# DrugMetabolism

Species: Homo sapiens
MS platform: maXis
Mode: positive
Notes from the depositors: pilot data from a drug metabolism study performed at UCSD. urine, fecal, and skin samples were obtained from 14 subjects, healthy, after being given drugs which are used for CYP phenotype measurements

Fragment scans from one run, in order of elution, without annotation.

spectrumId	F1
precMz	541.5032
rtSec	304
Ion m/z | Intensity
----- | -----
95.0821 | 12
144.0290 | 9
173.9689 | 8
176.0370 | 13
265.2568 | 9
267.1543 | 10
271.2132 | 9
272.7968 | 10
273.1756 | 10
284.8144 | 12
288.9969 | 9
319.2220 | 9
331.3047 | 9
345.2393 | 11
376.1437 | 9
497.2415 | 9
509.3244 | 20
522.4147 | 8
538.6136 | 10
539.3047 | 10
539.3866 | 9
541.5038 | 100
$$$$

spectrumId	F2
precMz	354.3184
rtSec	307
Ion m/z | Intensity
----- | -----
77.0048 | 19
79.0021 | 11
99.0634 | 9
111.0692 | 7
111.1189 | 8
113.0824 | 10
117.0717 | 9
129.0742 | 12
141.0765 | 8
161.1338 | 9
198.2277 | 7
215.1803 | 7
230.1353 | 10
311.1815 | 8
313.2961 | 22
314.2931 | 12
315.2889 | 7
331.3076 | 100
332.2980 | 21
344.2177 | 10
350.3223 | 11
354.3152 | 29
$$$$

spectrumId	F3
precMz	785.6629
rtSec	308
Ion m/z | Intensity
----- | -----
125.0029 | 3
184.0737 | 100
185.0810 | 2
311.1913 | 3
375.0499 | 3
402.8326 | 3
433.0771 | 3
469.2556 | 3
470.0599 | 5
488.2513 | 2
508.3777 | 3
532.0229 | 3
561.6413 | 3
581.9694 | 2
600.5369 | 2
636.0406 | 3
723.5706 | 3
769.5192 | 4
781.6219 | 2
782.5688 | 7
783.5089 | 3
783.5947 | 4
$$$$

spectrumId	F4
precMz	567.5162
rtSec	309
Ion m/z | Intensity
----- | -----
117.9596 | 9
126.1397 | 13
279.9792 | 10
281.2977 | 21
282.2860 | 16
289.2507 | 10
299.3044 | 12
310.3118 | 14
315.2297 | 9
325.1239 | 13
327.3333 | 20
363.7481 | 12
449.8770 | 10
456.9740 | 9
481.2696 | 9
483.1664 | 9
525.3088 | 11
528.3198 | 10
529.3121 | 9
550.5211 | 18
565.5615 | 18
567.5237 | 100
$$$$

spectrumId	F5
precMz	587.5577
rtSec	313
Ion m/z | Intensity
----- | -----
193.0850 | 9
284.2674 | 7
299.1453 | 10
300.1558 | 7
314.7674 | 12
345.1167 | 8
368.2011 | 9
391.3581 | 12
441.2527 | 7
450.3298 | 7
455.9837 | 10
460.0390 | 9
504.1880 | 9
515.2952 | 9
531.3019 | 9
544.2221 | 11
567.3950 | 8
578.8339 | 8
584.2661 | 7
585.0773 | 7
585.1747 | 7
587.5510 | 100
$$$$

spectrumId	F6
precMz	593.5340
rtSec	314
Ion m/z | Intensity
----- | -----
112.1198 | 9
138.1394 | 7
151.1496 | 9
171.1045 | 6
189.1641 | 6
222.9818 | 8
246.2297 | 7
313.3001 | 6
321.2324 | 9
324.2395 | 10
413.3340 | 6
453.3734 | 6
561.3052 | 9
573.4395 | 12
575.4124 | 8
575.5207 | 18
576.5206 | 12
577.5263 | 10
578.5374 | 11
581.2208 | 8
591.3842 | 10
593.5302 | 100
$$$$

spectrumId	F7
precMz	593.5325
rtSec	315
Ion m/z | Intensity
----- | -----
127.1139 | 5
177.1280 | 7
197.1343 | 6
245.2250 | 16
263.2379 | 8
293.2079 | 5
312.3222 | 6
323.2393 | 6
341.2417 | 5
353.2717 | 5
361.2227 | 7
407.3845 | 8
415.3589 | 10
425.1406 | 7
464.4170 | 6
505.0910 | 5
575.5195 | 23
576.5292 | 36
577.5405 | 5
591.2917 | 5
591.4318 | 7
593.5320 | 100
$$$$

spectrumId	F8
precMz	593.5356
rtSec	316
Ion m/z | Intensity
----- | -----
117.0896 | 11
168.1225 | 10
174.1183 | 12
176.0456 | 11
235.2433 | 13
259.1283 | 10
263.2268 | 12
279.2302 | 11
280.2305 | 10
319.1845 | 10
340.1607 | 10
352.3077 | 11
355.2207 | 10
366.1627 | 10
391.1971 | 12
513.2867 | 12
575.5114 | 32
575.9322 | 14
576.5280 | 26
590.5499 | 18
591.0811 | 11
593.5353 | 100
$$$$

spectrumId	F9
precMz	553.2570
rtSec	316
Ion m/z | Intensity
----- | -----
138.9120 | 22
139.0668 | 11
207.1750 | 9
270.0960 | 13
283.1956 | 7
284.7669 | 10
309.1154 | 15
355.2218 | 14
361.2239 | 7
405.1347 | 12
412.8069 | 9
444.1458 | 11
450.8452 | 11
474.9085 | 11
485.3660 | 11
505.2901 | 9
511.4664 | 8
532.4156 | 12
550.3895 | 15
550.6291 | 100
551.6163 | 16
553.2501 | 78
$$$$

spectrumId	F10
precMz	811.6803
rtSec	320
Ion m/z | Intensity
----- | -----
122.8936 | 2
124.9989 | 2
140.9025 | 3
166.0673 | 2
184.0732 | 100
185.0759 | 11
186.0803 | 3
361.2712 | 2
437.1850 | 2
558.5610 | 2
625.5659 | 4
642.1114 | 2
720.5044 | 3
807.5684 | 6
807.7727 | 3
808.5870 | 4
809.2674 | 2
809.5930 | 3
811.6729 | 27
$$$$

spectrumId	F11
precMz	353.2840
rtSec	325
Ion m/z | Intensity
----- | -----
77.0039 | 40
90.9767 | 28
96.0174 | 25
102.0378 | 20
111.0640 | 26
125.0846 | 27
128.1452 | 18
137.1291 | 17
145.1037 | 24
147.0811 | 30
162.8127 | 27
217.0475 | 18
223.0908 | 25
227.1378 | 18
229.0808 | 16
231.9941 | 18
278.3275 | 19
301.3038 | 19
313.2918 | 100
314.3045 | 20
331.2982 | 79
350.1848 | 24
$$$$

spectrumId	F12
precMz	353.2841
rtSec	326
Ion m/z | Intensity
----- | -----
77.0050 | 11
81.0665 | 9
113.0766 | 8
121.0700 | 9
127.0928 | 19
131.0907 | 9
153.1122 | 9
173.0121 | 12
173.0888 | 9
179.0684 | 9
184.8887 | 10
189.0164 | 9
211.1542 | 9
226.0069 | 10
285.2772 | 9
295.2850 | 17
331.3029 | 100
332.1853 | 9
332.2968 | 23
334.2916 | 11
349.1918 | 11
351.1977 | 17
$$$$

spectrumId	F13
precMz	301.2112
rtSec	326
Ion m/z | Intensity
----- | -----
86.1063 | 6
96.0887 | 18
151.1421 | 8
167.0340 | 6
258.2329 | 5
258.2565 | 14
259.2484 | 9
263.1866 | 6
275.2604 | 9
276.2549 | 10
284.2956 | 19
299.1827 | 23
299.3297 | 8
301.2117 | 100
$$$$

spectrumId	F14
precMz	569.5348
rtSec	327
Ion m/z | Intensity
----- | -----
109.1033 | 6
265.2184 | 8
273.2074 | 6
281.2835 | 9
292.8881 | 7
299.2357 | 7
310.2085 | 6
310.2998 | 9
310.3244 | 10
311.3064 | 9
313.0105 | 7
317.2438 | 7
337.1716 | 6
342.2080 | 7
347.2956 | 8
401.2145 | 7
477.4103 | 6
526.3100 | 7
535.3458 | 10
566.3917 | 9
566.5758 | 13
569.5308 | 100
$$$$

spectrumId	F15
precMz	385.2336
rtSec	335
Ion m/z | Intensity
----- | -----
80.9485 | 11
133.9698 | 5
151.1080 | 5
155.1790 | 7
173.1171 | 7
249.2253 | 7
313.7706 | 5
337.2307 | 6
338.3420 | 12
351.3625 | 6
368.2077 | 4
369.2110 | 9
383.1938 | 5
383.2748 | 12
383.3156 | 9
383.3429 | 6
385.2379 | 100
$$$$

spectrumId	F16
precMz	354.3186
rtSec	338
Ion m/z | Intensity
----- | -----
95.0131 | 10
99.0793 | 7
115.0623 | 10
117.0705 | 8
121.1010 | 6
127.0976 | 10
129.0718 | 9
131.0864 | 12
143.0850 | 7
147.0845 | 17
184.8918 | 7
191.1076 | 7
251.2693 | 6
313.2904 | 47
314.2978 | 5
331.3034 | 100
332.3073 | 21
338.9690 | 6
349.3222 | 16
352.1855 | 6
352.3846 | 6
354.3148 | 30
$$$$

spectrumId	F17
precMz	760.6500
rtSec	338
Ion m/z | Intensity
----- | -----
124.9990 | 3
127.0737 | 2
135.9253 | 2
184.0276 | 2
184.0724 | 100
185.0735 | 5
186.0818 | 5
206.8902 | 3
266.9057 | 2
299.9863 | 2
449.3491 | 3
457.0004 | 3
460.2616 | 2
479.3718 | 2
559.3428 | 3
656.0209 | 4
665.3713 | 2
710.5496 | 3
719.3430 | 2
757.5742 | 3
758.5656 | 7
760.6441 | 15
$$$$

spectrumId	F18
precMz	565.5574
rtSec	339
Ion m/z | Intensity
----- | -----
111.0455 | 13
252.0939 | 12
282.2780 | 86
283.2712 | 19
284.2813 | 14
291.8990 | 11
299.3105 | 66
309.3292 | 28
310.3102 | 100
310.3553 | 16
311.3100 | 53
327.2639 | 12
327.3353 | 18
328.3339 | 14
344.7675 | 11
433.3560 | 11
472.6561 | 15
480.3125 | 11
549.3756 | 15
563.3901 | 30
563.4272 | 27
565.5622 | 46
$$$$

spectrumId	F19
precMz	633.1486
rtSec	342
Ion m/z | Intensity
----- | -----
150.0479 | 4
154.0766 | 4
169.0164 | 5
223.0663 | 10
224.0632 | 7
226.0401 | 4
286.8618 | 4
289.1657 | 4
299.8691 | 4
300.0656 | 8
327.3135 | 4
331.1102 | 8
357.0748 | 5
360.0496 | 5
371.1006 | 5
373.0980 | 9
375.3155 | 4
400.3620 | 4
479.3097 | 4
509.3380 | 4
577.0584 | 5
633.1490 | 100
$$$$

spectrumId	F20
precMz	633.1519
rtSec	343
Ion m/z | Intensity
----- | -----
125.1360 | 2
207.0323 | 3
208.0401 | 1
223.0666 | 7
225.0688 | 2
263.2507 | 1
297.0784 | 2
355.0638 | 3
356.0725 | 3
357.0715 | 5
371.0992 | 6
372.0448 | 2
372.1000 | 2
373.1011 | 17
405.3393 | 2
431.0918 | 1
434.2894 | 2
447.1219 | 3
448.1294 | 2
449.1158 | 2
631.4137 | 1
633.1509 | 100
$$$$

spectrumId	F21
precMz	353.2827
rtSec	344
Ion m/z | Intensity
----- | -----
113.0775 | 4
117.0731 | 7
175.0316 | 3
196.9278 | 7
197.0693 | 4
207.0956 | 8
250.1171 | 5
271.2410 | 5
313.2907 | 5
315.1234 | 4
316.6823 | 4
331.2979 | 27
332.3140 | 4
333.3120 | 6
338.3325 | 5
339.1796 | 6
351.2222 | 6
353.2815 | 100
$$$$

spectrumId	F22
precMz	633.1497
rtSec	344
Ion m/z | Intensity
----- | -----
223.0613 | 9
267.0021 | 10
267.9993 | 8
299.0471 | 9
306.1057 | 14
331.1040 | 46
332.1083 | 32
344.0966 | 8
345.1206 | 7
353.2811 | 16
357.0623 | 9
359.0597 | 12
371.0996 | 10
372.1027 | 17
373.1113 | 13
446.1295 | 8
615.4579 | 8
629.5593 | 8
630.2307 | 14
631.2324 | 11
631.4786 | 8
633.1500 | 100
$$$$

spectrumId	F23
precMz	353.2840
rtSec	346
Ion m/z | Intensity
----- | -----
75.0250 | 61
179.0654 | 32
236.1370 | 30
243.2122 | 39
305.2329 | 31
313.2961 | 75
331.3011 | 100
351.1910 | 31
351.2252 | 38
$$$$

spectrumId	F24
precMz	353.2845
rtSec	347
Ion m/z | Intensity
----- | -----
104.0610 | 3
163.1147 | 6
190.0888 | 6
198.8575 | 4
293.2677 | 3
331.3136 | 11
332.3047 | 4
333.2987 | 5
351.1669 | 5
353.2843 | 100
$$$$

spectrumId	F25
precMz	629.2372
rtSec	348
Ion m/z | Intensity
----- | -----
137.0072 | 8
137.0575 | 12
153.0038 | 9
263.1176 | 8
299.1540 | 9
321.8098 | 9
331.0662 | 9
331.1027 | 100
332.1011 | 9
333.1128 | 10
333.3604 | 10
343.1038 | 72
344.1080 | 23
355.0719 | 8
365.9265 | 8
370.8136 | 10
487.6644 | 9
513.4509 | 9
538.2368 | 8
585.2108 | 8
626.3591 | 12
629.2311 | 48
$$$$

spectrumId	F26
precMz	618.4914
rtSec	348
Ion m/z | Intensity
----- | -----
227.9262 | 10
243.9358 | 11
254.9207 | 6
309.9440 | 18
329.9529 | 7
331.9497 | 16
337.2334 | 36
339.2500 | 29
340.2536 | 7
352.9568 | 9
373.9621 | 12
393.9658 | 19
413.9708 | 10
455.9877 | 20
475.9908 | 19
477.9817 | 10
540.0070 | 47
541.0046 | 6
558.0222 | 17
615.4643 | 24
616.4607 | 7
618.4838 | 100
$$$$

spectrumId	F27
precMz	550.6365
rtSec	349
Ion m/z | Intensity
----- | -----
100.1152 | 66
165.1607 | 52
190.1339 | 74
197.0733 | 68
237.1845 | 53
251.1688 | 45
258.0799 | 50
261.0326 | 81
282.0898 | 47
286.1407 | 56
342.0382 | 53
343.2161 | 45
381.3055 | 52
390.3425 | 52
461.2857 | 45
494.4046 | 50
499.2953 | 47
501.3977 | 55
545.3842 | 66
546.4927 | 58
547.4381 | 73
548.4440 | 100
$$$$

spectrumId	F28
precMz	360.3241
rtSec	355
Ion m/z | Intensity
----- | -----
85.1016 | 11
168.0768 | 8
184.8911 | 11
223.8850 | 8
240.9697 | 10
242.8424 | 10
258.1425 | 6
301.1422 | 9
349.1084 | 5
360.3291 | 100
$$$$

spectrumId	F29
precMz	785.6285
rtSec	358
Ion m/z | Intensity
----- | -----
184.0721 | 100
185.0747 | 7
619.4938 | 7
620.5038 | 2
782.5635 | 10
782.6160 | 3
783.5798 | 9
$$$$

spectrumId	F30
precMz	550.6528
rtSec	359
Ion m/z | Intensity
----- | -----
118.9709 | 64
137.0534 | 71
140.0692 | 100
151.9394 | 60
192.0456 | 64
195.0971 | 78
204.0040 | 80
230.0488 | 60
259.0839 | 78
273.2612 | 60
277.8834 | 58
298.3404 | 62
306.8150 | 91
380.9635 | 62
389.2849 | 60
435.4903 | 78
437.1965 | 76
461.2361 | 73
465.6752 | 58
515.4312 | 60
535.5260 | 60
546.1949 | 62
$$$$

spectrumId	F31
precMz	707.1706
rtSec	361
Ion m/z | Intensity
----- | -----
82.9467 | 3
184.0731 | 14
205.0824 | 3
223.0656 | 6
297.0793 | 2
299.0680 | 2
300.0565 | 4
341.0180 | 4
355.0685 | 3
356.0654 | 5
357.0621 | 3
371.1035 | 3
381.3879 | 3
485.1454 | 3
523.8174 | 2
534.7161 | 3
591.4617 | 2
607.3943 | 2
661.8959 | 2
665.9863 | 2
697.3331 | 2
707.1698 | 100
$$$$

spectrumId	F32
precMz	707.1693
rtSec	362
Ion m/z | Intensity
----- | -----
82.9478 | 1
184.0717 | 4
223.0631 | 5
295.9049 | 1
299.0686 | 3
300.8782 | 2
355.0684 | 4
357.0672 | 4
358.0680 | 2
359.0341 | 3
371.0976 | 3
372.1021 | 3
373.1023 | 4
374.0865 | 2
429.0830 | 2
431.0832 | 3
446.1182 | 2
447.1224 | 2
505.7018 | 2
648.8570 | 2
705.2504 | 1
707.1702 | 100
$$$$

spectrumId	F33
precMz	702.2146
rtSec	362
Ion m/z | Intensity
----- | -----
184.0743 | 24
223.0594 | 17
225.0435 | 16
266.9957 | 19
281.0549 | 18
285.0081 | 25
298.0904 | 32
341.0114 | 39
355.0695 | 65
356.0808 | 23
357.0616 | 28
359.0238 | 69
361.0223 | 18
371.1020 | 100
372.1005 | 33
373.0968 | 38
399.3218 | 20
429.0880 | 39
430.0917 | 42
445.1210 | 58
505.0219 | 18
559.5140 | 33
$$$$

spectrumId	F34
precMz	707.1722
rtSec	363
Ion m/z | Intensity
----- | -----
150.0527 | 2
169.0053 | 2
184.0726 | 4
205.0412 | 2
299.0823 | 4
319.1982 | 2
351.2088 | 2
355.0760 | 3
357.0653 | 5
358.0706 | 3
360.8821 | 2
368.9823 | 2
371.1076 | 2
372.1136 | 2
373.1061 | 4
429.0995 | 4
431.0689 | 3
445.1364 | 2
687.9326 | 3
705.4583 | 2
705.5928 | 4
707.1688 | 100
$$$$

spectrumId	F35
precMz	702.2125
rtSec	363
Ion m/z | Intensity
----- | -----
184.0725 | 28
223.0714 | 25
266.9998 | 43
281.0502 | 31
297.0855 | 44
299.0634 | 36
341.0379 | 29
346.7900 | 26
355.0190 | 21
355.0695 | 66
356.0764 | 35
357.0668 | 49
362.0313 | 31
364.8520 | 22
371.1010 | 100
372.1070 | 24
373.0994 | 35
429.0922 | 98
445.1201 | 48
446.1316 | 33
559.5125 | 32
663.4697 | 22
$$$$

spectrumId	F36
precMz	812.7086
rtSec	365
Ion m/z | Intensity
----- | -----
146.9783 | 2
168.0762 | 2
184.0720 | 100
184.1019 | 2
185.0806 | 7
309.0515 | 3
318.8488 | 2
327.2768 | 3
400.7290 | 2
559.5120 | 3
647.5417 | 2
775.1747 | 2
808.5982 | 6
808.6395 | 5
809.5673 | 4
809.6107 | 11
810.5419 | 3
810.5996 | 3
$$$$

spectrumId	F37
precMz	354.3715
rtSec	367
Ion m/z | Intensity
----- | -----
80.9476 | 7
81.0710 | 8
181.0880 | 11
189.0147 | 13
246.8015 | 8
283.2892 | 11
284.2965 | 6
285.3061 | 13
293.2443 | 5
296.2865 | 5
323.1618 | 8
352.2946 | 7
352.3315 | 8
354.3764 | 100
$$$$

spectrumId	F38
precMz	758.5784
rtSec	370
Ion m/z | Intensity
----- | -----
107.0280 | 3
165.9628 | 5
184.0726 | 100
185.0735 | 13
266.8490 | 3
310.7617 | 3
342.7688 | 2
349.9239 | 3
365.8017 | 3
371.9025 | 3
400.8180 | 3
410.8292 | 2
428.6933 | 2
478.4044 | 3
497.3474 | 3
585.4511 | 3
587.2010 | 2
591.4551 | 4
612.9539 | 3
633.2577 | 3
736.8065 | 3
758.5753 | 26
$$$$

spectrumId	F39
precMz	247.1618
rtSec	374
Ion m/z | Intensity
----- | -----
80.9468 | 4
124.0860 | 100
125.0898 | 15
158.9882 | 6
163.9542 | 6
165.1138 | 15
178.9516 | 6
188.0480 | 6
206.1408 | 5
217.8851 | 7
224.8705 | 5
$$$$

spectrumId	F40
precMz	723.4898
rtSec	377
Ion m/z | Intensity
----- | -----
331.1107 | 2
383.1453 | 2
440.2278 | 3
495.2626 | 9
551.3287 | 4
552.3359 | 3
559.0894 | 2
607.3929 | 11
608.3670 | 3
608.4039 | 2
663.4485 | 11
664.4590 | 7
665.4706 | 3
673.3640 | 3
685.4356 | 100
686.4396 | 45
693.6985 | 2
721.5950 | 2
$$$$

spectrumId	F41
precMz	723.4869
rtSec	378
Ion m/z | Intensity
----- | -----
439.2039 | 2
495.2685 | 5
551.3146 | 2
607.3922 | 5
608.4045 | 4
663.4528 | 16
664.4198 | 3
664.4537 | 3
685.4373 | 100
686.4401 | 23
687.4442 | 7
703.4437 | 2
$$$$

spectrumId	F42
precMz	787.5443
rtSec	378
Ion m/z | Intensity
----- | -----
124.0876 | 8
124.9981 | 2
125.0780 | 6
140.0656 | 3
184.0723 | 100
185.0747 | 9
186.0811 | 5
257.9038 | 3
301.9712 | 3
409.3297 | 2
448.8601 | 3
507.0306 | 3
507.3708 | 3
518.9472 | 3
619.5344 | 3
648.5632 | 2
663.4610 | 4
663.5078 | 3
702.6957 | 3
783.2067 | 2
784.5961 | 4
785.6554 | 12
$$$$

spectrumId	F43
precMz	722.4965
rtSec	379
Ion m/z | Intensity
----- | -----
184.0717 | 9
247.2084 | 2
288.2399 | 2
307.1122 | 2
324.7948 | 2
338.3541 | 2
384.6758 | 2
439.2025 | 2
495.2676 | 7
537.8802 | 2
551.3320 | 4
552.3356 | 5
607.3924 | 16
608.4044 | 5
663.4532 | 28
664.4601 | 13
684.9739 | 2
685.3474 | 2
685.4344 | 100
686.4396 | 26
687.4481 | 2
$$$$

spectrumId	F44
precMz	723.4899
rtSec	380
Ion m/z | Intensity
----- | -----
439.1934 | 2
495.2623 | 3
496.2627 | 3
551.3254 | 7
552.3325 | 3
607.3941 | 4
608.3979 | 4
663.4547 | 14
664.4568 | 7
685.4366 | 100
686.4421 | 23
687.4437 | 3
$$$$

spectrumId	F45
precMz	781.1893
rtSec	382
Ion m/z | Intensity
----- | -----
86.0976 | 6
137.8888 | 9
149.0447 | 7
184.0731 | 100
185.0753 | 9
217.0892 | 6
225.0402 | 10
274.8911 | 7
285.0176 | 7
333.8116 | 6
342.0355 | 6
355.0658 | 6
389.3271 | 6
446.1188 | 7
463.1432 | 6
537.3466 | 6
568.0341 | 6
578.8541 | 7
663.4620 | 9
721.4623 | 8
722.4878 | 8
781.1886 | 69
$$$$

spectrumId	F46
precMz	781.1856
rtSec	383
Ion m/z | Intensity
----- | -----
184.0720 | 39
223.0621 | 7
281.0474 | 5
284.8167 | 3
299.0679 | 3
300.0573 | 3
301.0634 | 3
302.0815 | 3
355.0690 | 10
356.0714 | 4
357.0609 | 6
361.0219 | 3
371.0997 | 5
372.1050 | 11
373.0976 | 7
429.0982 | 3
445.1128 | 4
446.1270 | 4
584.5923 | 3
598.5527 | 4
663.4575 | 3
781.1876 | 100
$$$$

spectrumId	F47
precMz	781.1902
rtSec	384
Ion m/z | Intensity
----- | -----
80.9485 | 3
184.0729 | 34
223.0649 | 3
224.0732 | 4
225.0614 | 3
281.0491 | 3
299.0602 | 4
300.0598 | 7
342.7727 | 4
355.0680 | 4
356.0667 | 5
357.0641 | 3
371.1063 | 8
372.0985 | 4
373.0947 | 9
375.0908 | 3
430.0853 | 7
431.0982 | 3
446.1183 | 5
447.1169 | 3
597.4914 | 4
781.1905 | 100
$$$$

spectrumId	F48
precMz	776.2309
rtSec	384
Ion m/z | Intensity
----- | -----
110.0633 | 13
149.0453 | 20
184.0757 | 14
223.0624 | 20
266.9984 | 20
281.0473 | 13
285.0092 | 21
297.0783 | 41
298.0867 | 18
299.0561 | 41
300.0552 | 19
343.0258 | 15
355.0673 | 100
356.0716 | 37
357.0655 | 20
371.1025 | 52
372.0951 | 25
373.0958 | 17
374.1009 | 16
429.0909 | 19
446.1208 | 13
503.1007 | 24
$$$$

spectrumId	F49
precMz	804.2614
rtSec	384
Ion m/z | Intensity
----- | -----
184.0752 | 100
188.9864 | 12
206.8945 | 15
244.9790 | 10
284.8255 | 11
286.8424 | 14
315.1929 | 12
343.7775 | 9
421.1161 | 9
427.2124 | 8
480.1640 | 10
515.0064 | 11
609.2632 | 10
637.4658 | 9
666.9485 | 9
685.4348 | 20
686.4525 | 10
687.4363 | 10
692.7891 | 12
745.4892 | 9
748.5519 | 11
750.4284 | 10
$$$$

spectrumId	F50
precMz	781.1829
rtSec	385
Ion m/z | Intensity
----- | -----
146.9802 | 7
184.0726 | 53
185.0756 | 5
223.0698 | 8
225.0552 | 4
273.0372 | 4
297.0770 | 5
355.0682 | 4
356.0659 | 4
371.1066 | 12
372.1014 | 6
373.1051 | 7
431.0863 | 4
446.1093 | 8
447.1082 | 4
575.5096 | 4
597.4923 | 4
598.4890 | 5
642.4330 | 4
721.4626 | 6
722.4836 | 4
781.1863 | 100
$$$$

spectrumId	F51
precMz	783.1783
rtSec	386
Ion m/z | Intensity
----- | -----
86.0967 | 7
124.9966 | 8
184.0722 | 100
303.0600 | 9
305.2932 | 7
463.0963 | 8
495.2082 | 7
523.1619 | 9
531.6882 | 8
537.8396 | 9
562.7925 | 8
575.5264 | 9
597.4865 | 10
598.4962 | 8
663.4307 | 7
663.4685 | 7
722.4864 | 8
722.5606 | 7
780.5538 | 68
781.1868 | 55
781.5461 | 21
783.1874 | 29
$$$$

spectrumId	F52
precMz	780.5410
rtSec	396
Ion m/z | Intensity
----- | -----
146.9805 | 19
177.1256 | 10
184.0722 | 100
184.8880 | 10
185.0744 | 23
206.8879 | 12
247.9698 | 12
285.8144 | 10
353.2662 | 10
359.0762 | 9
359.2698 | 14
578.9716 | 11
597.4832 | 16
598.4921 | 19
604.5052 | 13
609.9798 | 10
705.6344 | 9
716.5316 | 10
721.4719 | 40
722.4679 | 23
725.5580 | 9
780.5384 | 43
$$$$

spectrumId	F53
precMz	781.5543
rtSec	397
Ion m/z | Intensity
----- | -----
93.0282 | 9
146.9812 | 17
184.0716 | 100
208.8910 | 9
241.8936 | 13
287.1179 | 11
375.1438 | 12
400.7270 | 14
444.7135 | 10
449.3992 | 12
495.2758 | 13
575.5096 | 21
597.1802 | 9
597.4940 | 26
598.4797 | 13
598.5533 | 12
600.5084 | 12
618.9871 | 10
721.4791 | 23
722.4715 | 22
739.4648 | 17
741.3520 | 11
$$$$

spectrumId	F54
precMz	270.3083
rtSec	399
Ion m/z | Intensity
----- | -----
184.2074 | 76
186.2232 | 81
190.9072 | 100
227.1802 | 50
254.2365 | 93
$$$$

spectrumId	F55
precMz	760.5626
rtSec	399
Ion m/z | Intensity
----- | -----
101.0700 | 9
124.9986 | 4
184.0732 | 100
185.0731 | 6
186.0888 | 3
211.0895 | 3
226.9454 | 3
254.8270 | 4
317.1797 | 3
338.9565 | 3
342.7693 | 4
373.0245 | 3
520.9590 | 3
532.5853 | 3
565.6998 | 3
591.2324 | 3
647.5700 | 4
663.4481 | 3
701.4304 | 4
710.2548 | 4
721.0707 | 3
758.5684 | 33
$$$$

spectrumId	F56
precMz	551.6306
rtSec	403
Ion m/z | Intensity
----- | -----
80.9468 | 39
82.9508 | 15
90.9806 | 15
122.9835 | 14
158.9642 | 11
294.8857 | 12
296.3595 | 15
318.9961 | 13
336.8802 | 11
338.9356 | 19
340.1575 | 12
342.7765 | 14
352.0201 | 13
397.2066 | 14
397.8456 | 12
408.9020 | 14
420.6959 | 13
424.2240 | 11
465.0528 | 11
495.3016 | 12
549.8471 | 12
551.6348 | 100
$$$$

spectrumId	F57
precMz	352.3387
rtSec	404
Ion m/z | Intensity
----- | -----
75.0246 | 9
77.0428 | 13
83.0834 | 11
88.0656 | 9
90.9756 | 10
91.0531 | 9
119.0883 | 18
125.1307 | 11
147.1194 | 10
203.1704 | 10
222.9796 | 10
231.2174 | 14
247.2206 | 10
265.1097 | 9
267.1302 | 13
283.2655 | 10
287.2745 | 9
310.9659 | 9
329.3222 | 100
330.3315 | 24
347.3284 | 9
352.3383 | 34
$$$$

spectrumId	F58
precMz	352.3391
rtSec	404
Ion m/z | Intensity
----- | -----
75.0194 | 9
77.0405 | 8
87.0600 | 14
91.0558 | 7
97.1025 | 12
105.0732 | 19
127.0942 | 12
130.9168 | 8
139.1456 | 9
155.1768 | 9
175.1475 | 16
181.0788 | 9
184.8800 | 7
208.9251 | 8
245.2380 | 8
273.2532 | 13
293.1420 | 16
312.3418 | 11
328.3119 | 10
329.3269 | 100
330.3279 | 24
352.3372 | 60
$$$$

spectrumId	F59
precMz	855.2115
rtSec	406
Ion m/z | Intensity
----- | -----
198.8590 | 12
281.0518 | 21
282.0525 | 8
301.0634 | 9
342.0163 | 12
355.0724 | 26
356.0758 | 19
357.0577 | 8
371.1052 | 19
372.1024 | 22
373.0993 | 10
374.1015 | 13
429.0885 | 9
430.1004 | 10
445.1172 | 12
446.1199 | 10
447.1259 | 14
503.1042 | 10
632.3354 | 8
675.8624 | 12
852.2545 | 11
855.2049 | 100
$$$$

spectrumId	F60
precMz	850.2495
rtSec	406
Ion m/z | Intensity
----- | -----
183.0680 | 11
225.0596 | 25
281.0510 | 17
299.0649 | 33
342.7756 | 10
355.0703 | 74
356.0724 | 35
357.0643 | 21
359.0210 | 20
360.0319 | 11
371.1041 | 100
372.0992 | 17
373.0796 | 25
429.0851 | 17
445.1188 | 14
446.1129 | 15
447.1133 | 10
504.1046 | 13
563.4005 | 12
780.5612 | 21
816.2218 | 12
850.2499 | 14
$$$$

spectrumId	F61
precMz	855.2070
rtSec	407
Ion m/z | Intensity
----- | -----
227.0506 | 5
281.0473 | 8
282.0443 | 6
297.0801 | 6
299.0578 | 5
300.0625 | 13
342.7719 | 5
355.0731 | 18
356.0692 | 7
357.0680 | 10
359.0472 | 5
361.0225 | 6
371.0953 | 8
372.1100 | 9
373.0896 | 11
374.0957 | 5
429.0904 | 7
431.0834 | 8
446.1113 | 6
447.1205 | 11
504.1189 | 6
855.2068 | 100
$$$$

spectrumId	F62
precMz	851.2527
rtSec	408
Ion m/z | Intensity
----- | -----
223.0620 | 21
228.0479 | 12
261.0519 | 13
266.9969 | 23
281.0502 | 22
298.1060 | 14
299.0560 | 16
300.0609 | 24
341.0154 | 22
349.0014 | 12
355.0687 | 67
356.0771 | 28
371.0977 | 100
373.0995 | 14
396.8493 | 13
397.9199 | 12
445.1161 | 23
447.1313 | 17
503.1166 | 27
780.5563 | 15
848.5352 | 27
849.6848 | 15
$$$$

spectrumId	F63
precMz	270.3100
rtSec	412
Ion m/z | Intensity
----- | -----
80.9467 | 100
140.9679 | 59
141.1593 | 59
171.9773 | 84
188.1290 | 69
$$$$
